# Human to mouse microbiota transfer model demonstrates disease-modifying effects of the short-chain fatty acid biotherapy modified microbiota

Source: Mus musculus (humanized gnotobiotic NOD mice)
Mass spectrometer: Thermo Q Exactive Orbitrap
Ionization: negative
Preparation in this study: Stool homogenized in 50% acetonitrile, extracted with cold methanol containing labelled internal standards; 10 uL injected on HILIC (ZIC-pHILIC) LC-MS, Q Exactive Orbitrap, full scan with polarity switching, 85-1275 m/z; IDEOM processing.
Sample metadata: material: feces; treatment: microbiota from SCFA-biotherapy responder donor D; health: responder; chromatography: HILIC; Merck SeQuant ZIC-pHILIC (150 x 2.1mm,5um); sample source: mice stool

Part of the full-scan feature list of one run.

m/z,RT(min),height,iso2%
106.0409,1.13,9.3e5,-
106.0409,1.66,8.3e5,-
106.0409,2.87,1.1e6,-
109.0406,2.87,3.5e5,-
107.0362,2.87,3.5e5,-
487.3052,2.91,8.9e5,34
713.4738,2.91,3.0e5,37
109.0405,2.98,3.1e5,-
106.0409,2.99,1.1e6,-
486.7577,3.04,2.7e5,-
923.5042,3.06,4.9e5,-
461.7509,3.07,1.2e6,-
474.2562,3.07,6.6e5,-
463.7655,3.07,4.3e5,-
865.5006,3.09,1.2e6,-
654.4604,3.09,5.9e5,-
572.4367,3.09,5.3e5,-
427.2535,3.09,3.6e5,-
602.4842,3.09,3.5e5,-
727.4919,3.09,3.2e5,-
442.3359,3.09,3.0e5,-
738.5074,3.10,2.0e6,-
666.0595,3.10,1.7e6,-
326.2249,3.10,1.4e6,-
448.2405,3.10,9.7e5,-
541.3198,3.10,9.4e5,-
555.4409,3.10,9.4e5,-
631.4876,3.10,9.3e5,-
567.3563,3.10,8.7e5,-
603.4476,3.10,8.7e5,-
653.4569,3.10,7.6e5,-
455.4016,3.10,5.5e5,-
487.2633,3.10,3.8e5,-
460.2402,3.10,3.4e5,-
555.3354,3.10,3.0e5,-
639.4952,3.12,3.1e6,-
574.4514,3.12,2.7e6,-
461.2487,3.12,2.6e6,-
588.4677,3.12,1.9e6,-
557.4566,3.12,1.8e6,-
